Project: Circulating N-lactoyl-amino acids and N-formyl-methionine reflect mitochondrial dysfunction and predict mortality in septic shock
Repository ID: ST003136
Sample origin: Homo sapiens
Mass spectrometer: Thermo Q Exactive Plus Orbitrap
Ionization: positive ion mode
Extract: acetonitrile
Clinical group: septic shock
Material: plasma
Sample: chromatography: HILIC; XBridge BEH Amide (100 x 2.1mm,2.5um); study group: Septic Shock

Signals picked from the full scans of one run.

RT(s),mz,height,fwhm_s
86,151.098,1.6e5,6
87,185.115,1.2e6,4
87,134.060,8.5e5,6
87,534.346,6.4e5,4
87,284.116,5.9e5,5
87,118.086,4.6e5,5
87,149.060,4.2e5,5
87,183.078,2.2e5,5
87,239.164,2.1e5,6
87,297.242,2.0e5,5
87,145.122,1.6e5,6
88,207.159,1.1e6,5
88,172.133,8.0e5,5
88,285.124,7.6e5,5
88,283.108,7.2e5,6
88,299.139,5.5e5,5
88,142.123,5.0e5,5
88,252.029,4.8e5,5
88,130.086,3.5e5,4
88,191.164,3.5e5,5
88,118.065,2.6e5,6
88,183.102,2.0e5,5
88,128.107,2.0e5,5
89,363.216,1.0e6,5
89,816.590,9.7e5,5
89,149.117,8.0e5,7
89,830.568,7.0e5,5
89,92.731,5.8e5,5
89,848.652,5.4e5,6
89,840.622,5.2e5,5
89,325.248,4.8e5,5
89,846.637,3.8e5,6
89,89.615,3.8e5,5
89,850.667,3.4e5,7
89,764.558,3.4e5,7
89,98.984,3.2e5,5
89,874.666,2.4e5,7
89,227.164,2.2e5,6
90,87.398,1.3e6,3
90,804.553,1.2e6,6
90,89.728,1.1e6,5
90,88.288,7.8e5,6
90,748.527,3.4e5,6
90,84.618,3.2e5,10
90,876.682,3.0e5,9
90,195.639,2.9e5,7
90,822.597,2.8e5,8
90,89.727,1.8e5,6
91,87.509,1.0e6,5
91,750.544,5.2e5,7
91,793.557,5.1e5,5
91,778.538,3.4e5,6
91,752.558,3.2e5,9
91,81.045,3.0e5,6
91,90.289,2.7e5,9
91,90.400,1.9e5,8
91,790.539,1.8e5,6
93,770.566,9.8e5,9
93,125.000,8.2e5,13
93,98.984,7.7e5,10
93,766.537,7.5e5,6
93,82.052,4.9e5,7
93,394.222,4.8e5,7
93,184.068,4.7e5,10
93,724.527,4.0e5,7
93,98.047,2.5e5,6
93,189.890,2.4e5,7
93,851.670,2.1e5,10
93,152.071,2.1e5,18
93,87.621,1.9e5,8
93,173.309,1.8e5,5
93,842.635,1.8e5,15
93,85.841,1.7e5,8
93,78.953,1.3e5,5
94,87.510,1.2e6,7
94,764.522,1.2e6,7
94,740.523,9.8e5,7
94,754.539,9.2e5,8
94,84.060,7.7e5,7
94,792.552,5.9e5,8
94,189.639,4.9e5,8
94,717.559,1.9e5,9
94,81.169,1.9e5,5
94,82.726,1.5e5,6
95,81.393,1.1e6,6
95,704.523,6.7e5,6
95,718.536,6.3e5,7
95,718.573,6.0e5,9
95,135.101,5.1e5,12
95,84.731,5.0e5,7
95,742.537,4.9e5,6
95,193.143,4.5e5,3
95,81.505,3.9e5,6
95,130.065,3.5e5,10
95,211.144,2.7e5,10
96,774.562,7.5e5,6
96,816.621,5.8e5,16
96,550.341,5.7e5,5
96,720.552,4.8e5,5
96,772.547,3.7e5,5
96,776.578,3.6e5,5
96,194.139,3.3e5,5
96,800.613,3.2e5,8
96,720.588,3.2e5,7
96,86.096,2.8e5,22
96,878.697,2.2e5,16
96,140.011,1.6e5,10
96,757.870,1.5e5,7
96,71.072,1.4e5,5
97,398.326,1.0e6,5
97,727.574,9.2e5,5
97,757.620,9.1e5,6
97,78.173,8.7e5,5
97,783.635,7.6e5,6
97,677.550,7.1e5,5
97,362.117,6.9e5,7
97,647.512,6.5e5,5
97,755.606,4.8e5,5
97,401.345,4.5e5,5
97,256.300,4.5e5,6
97,78.285,3.2e5,6
97,717.589,3.1e5,5
97,84.505,2.9e5,6
97,430.243,2.8e5,5
97,715.574,2.7e5,5
97,808.639,2.5e5,5
97,699.543,2.5e5,5
97,81.064,2.3e5,7
97,687.543,2.2e5,6
97,472.217,1.7e5,5
97,167.107,1.3e5,9
97,502.339,1.3e5,6
97,75.170,1.2e5,5
98,785.649,1.2e6,7
98,396.311,3.1e5,6
98,799.668,3.0e5,15
98,201.160,2.8e5,5
98,394.295,2.1e5,5
98,117.091,1.7e5,8
98,494.293,1.4e5,7
98,90.091,1.3e5,52
98,118.065,1.2e5,24
98,627.535,1.2e5,5
98,545.361,1.2e5,5
99,575.372,1.2e6,6
99,372.311,7.0e5,5
99,365.232,6.8e5,13
99,999.600,5.9e5,5
99,499.320,5.4e5,6
99,408.310,3.2e5,5
99,157.083,2.4e5,11
99,558.345,2.3e5,6
99,152.128,2.2e5,7
99,391.284,2.2e5,100
99,136.076,1.7e5,12
99,109.101,1.6e5,14
99,504.313,1.3e5,6
99,316.112,1.2e5,15
99,390.300,1.0e5,13
99,124.043,1.0e5,8
99,879.702,8.3e4,6
101,179.128,5.4e5,12
101,285.123,5.1e5,39
101,581.239,4.4e5,16
101,480.344,3.7e5,5
101,158.118,3.1e5,12
101,300.134,3.1e5,29
101,818.637,3.0e5,18
101,199.001,2.6e5,54
101,192.105,2.6e5,11
101,330.246,2.5e5,5
101,844.653,1.8e5,14
101,550.387,1.2e5,5
101,182.081,8.5e4,13
102,546.356,1.0e6,6
102,392.279,8.0e5,5
102,568.339,6.1e5,5
102,358.295,4.0e5,5
102,570.355,2.7e5,5
103,510.355,9.0e5,5
103,356.279,5.8e5,5
103,442.352,4.7e5,5
103,498.288,3.2e5,9
103,366.263,2.7e5,4
103,515.315,2.6e5,11
103,542.322,2.4e5,4
103,156.102,2.1e5,12
103,780.455,1.8e5,5
103,595.271,1.4e5,6
103,533.325,1.3e5,7
103,112.076,6.6e4,19
104,526.293,5.7e5,5
104,508.376,5.6e5,5
104,302.215,5.2e5,5
104,554.393,3.3e5,5
104,743.292,3.3e5,6
104,104.107,2.3e5,7
104,534.295,1.8e5,5
104,508.340,1.5e5,5
105,482.323,7.4e5,5
